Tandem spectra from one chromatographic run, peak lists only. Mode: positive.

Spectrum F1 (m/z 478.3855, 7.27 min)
# M/Z  I(rel)
88.076  4.3
88.114  100.0
281.065  5.8
425.239  7.1
478.384  73.8

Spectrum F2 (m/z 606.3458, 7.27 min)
# M/Z  I(rel)
223.052  39.0
224.055  20.5
271.206  31.8
272.209  41.1
279.115  100.0
280.118  84.1
335.177  63.6
336.181  84.7
494.195  20.6
550.256  30.8

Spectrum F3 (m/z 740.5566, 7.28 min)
# M/Z  I(rel)
184.071  0.7
335.253  1.0
363.289  21.9
378.276  8.6
404.294  2.3
579.532  6.0
599.515  6.8
599.547  5.5
681.483  10.7
740.553  100.0

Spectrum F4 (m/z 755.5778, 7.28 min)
# M/Z  I(rel)
361.273  3.8
362.275  9.2
363.279  11.3
364.283  4.9
393.297  5.5
394.301  6.6
395.299  3.0
613.544  3.2
614.554  19.7
755.569  100.0

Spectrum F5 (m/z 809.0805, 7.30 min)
# M/Z  I(rel)
184.072  100.0
603.522  15.4
625.509  56.1
626.525  23.3
749.506  45.4
750.504  27.9
750.530  17.7
786.594  38.2
787.606  59.7
788.605  34.5

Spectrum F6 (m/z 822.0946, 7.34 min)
# M/Z  I(rel)
184.073  100.0
185.077  17.3
720.555  9.7
750.501  9.2
808.573  23.3
809.588  9.9
812.617  40.1
813.619  81.0
814.623  34.6
822.088  19.4

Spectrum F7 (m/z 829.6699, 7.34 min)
# M/Z  I(rel)
184.073  25.8
385.265  2.4
386.276  3.6
444.322  2.1
445.322  2.8
771.608  10.5
811.654  2.1
812.601  3.8
826.970  1.9
829.675  100.0

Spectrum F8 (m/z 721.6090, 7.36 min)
# M/Z  I(rel)
184.073  3.2
579.535  10.8
580.537  100.0

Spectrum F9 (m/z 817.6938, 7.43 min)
# M/Z  I(rel)
184.073  33.7
185.077  1.3
465.345  1.9
634.523  2.3
757.504  1.3
758.516  18.2
759.634  100.0
799.674  1.0

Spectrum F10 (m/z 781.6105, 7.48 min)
# M/Z  I(rel)
184.071  1.2
492.346  0.6
598.484  0.7
598.551  9.5
639.573  1.1
640.573  14.8
722.546  18.2
781.611  100.0

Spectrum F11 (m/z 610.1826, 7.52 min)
# M/Z  I(rel)
221.084  7.5
281.049  10.4
311.254  13.8
313.272  17.8
337.276  11.3
355.067  42.1
400.980  8.9
575.500  61.6
593.517  11.0
610.179  100.0

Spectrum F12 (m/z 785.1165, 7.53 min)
# M/Z  I(rel)
184.073  100.0
624.563  4.6
725.498  5.2
725.524  4.7
762.590  13.9
762.623  6.4
763.591  8.3
767.641  6.5
781.614  6.2
785.111  12.4

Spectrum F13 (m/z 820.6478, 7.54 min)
# M/Z  I(rel)
184.073  21.7
761.532  2.0
762.599  100.0

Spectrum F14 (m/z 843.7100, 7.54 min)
# M/Z  I(rel)
184.073  19.1
650.572  1.1
767.656  1.4
784.529  4.0
785.647  100.0

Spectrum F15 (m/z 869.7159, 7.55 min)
# M/Z  I(rel)
184.073  18.8
782.570  1.6
796.616  2.9
811.602  13.4
811.666  100.0
869.714  13.7

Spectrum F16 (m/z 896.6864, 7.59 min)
# M/Z  I(rel)
184.073  10.3
796.625  1.9
838.631  100.0
896.676  37.2

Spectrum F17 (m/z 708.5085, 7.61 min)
# M/Z  I(rel)
439.198  4.2
495.263  18.6
549.496  1.1
551.325  18.2
551.364  1.1
575.489  2.1
607.392  32.5
663.458  63.7
706.261  1.7
708.511  100.0

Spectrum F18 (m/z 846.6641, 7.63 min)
# M/Z  I(rel)
184.074  11.8
788.616  100.0
846.657  33.6

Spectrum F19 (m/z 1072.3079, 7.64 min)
# M/Z  I(rel)
281.052  3.9
341.017  2.8
355.069  14.7
371.101  11.7
429.088  10.5
445.120  9.9
503.104  4.3
519.139  2.3
1037.267  9.6
1072.299  100.0

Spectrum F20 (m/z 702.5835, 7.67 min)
# M/Z  I(rel)
59.062  29.4
184.073  23.5
339.293  19.3
364.258  27.0
369.349  100.0
370.352  37.3
492.354  14.3
517.290  62.4
684.539  42.2
685.433  16.9

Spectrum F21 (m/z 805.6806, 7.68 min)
# M/Z  I(rel)
184.073  23.5
622.493  1.5
746.485  1.5
746.606  1.7
747.615  3.7
788.615  2.8
789.618  2.3
799.663  1.5
800.672  2.0
805.676  100.0

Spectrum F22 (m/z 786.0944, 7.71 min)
# M/Z  I(rel)
125.000  2.9
184.073  100.0
185.076  1.5
762.606  1.8
767.642  2.4
782.552  1.4
784.579  2.9
786.105  3.8

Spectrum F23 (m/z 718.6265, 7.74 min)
# M/Z  I(rel)
100.113  26.8
184.074  71.3
320.204  3.8
371.012  3.1
429.376  4.4
478.341  3.5
577.521  16.4
611.246  17.7
658.494  8.8
718.630  100.0

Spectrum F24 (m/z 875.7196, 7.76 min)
# M/Z  I(rel)
184.073  15.8
185.075  1.3
788.612  100.0
816.642  1.6
817.641  8.1

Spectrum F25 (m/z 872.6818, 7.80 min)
# M/Z  I(rel)
184.073  12.1
813.563  1.5
814.627  100.0

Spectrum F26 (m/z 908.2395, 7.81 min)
# M/Z  I(rel)
266.993  2.1
281.050  6.3
341.022  5.0
355.071  18.5
371.100  20.4
429.084  9.3
445.118  13.0
849.646  2.4
850.660  2.1
908.233  100.0

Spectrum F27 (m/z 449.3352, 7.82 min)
# M/Z  I(rel)
59.064  49.8
86.106  3.3
162.948  5.8
184.072  3.4
262.255  7.8
410.304  14.9
419.312  81.2
419.818  8.3
420.324  3.1
449.339  100.0

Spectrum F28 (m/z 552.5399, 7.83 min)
# M/Z  I(rel)
82.076  3.2
109.106  1.1
123.124  1.1
218.161  1.5
252.271  3.5
264.267  100.0
282.278  39.0
534.524  47.4
535.545  5.3

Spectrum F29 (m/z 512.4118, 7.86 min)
# M/Z  I(rel)
89.065  5.4
89.073  1.2
133.086  18.0
177.115  6.8
221.139  7.6
327.198  51.7
495.383  1.4
512.419  100.0

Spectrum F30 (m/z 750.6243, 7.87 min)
# M/Z  I(rel)
88.114  7.8
369.353  24.2
451.338  5.0
477.365  4.5
479.355  5.7
575.500  5.6
608.572  12.9
609.572  41.3
669.559  8.0
750.625  100.0

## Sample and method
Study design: Mice fed a 5% ethanol diet for 10 days were injected with adenovirus expressing shRNA against Bmal1 or a control shRNA (Lacz) to test how Bmal1 knockdown affects liver metabolism. Liver tissue from each group was pooled. Pooled plasma, lipid standards and pooled experiment samples served as QC and standards.
Method: positive mode
Run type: pooled QC
Study: Metabolomics Workbench ST000674 - GNPS - Bmal1-ethanol based diet and liver injury
Repository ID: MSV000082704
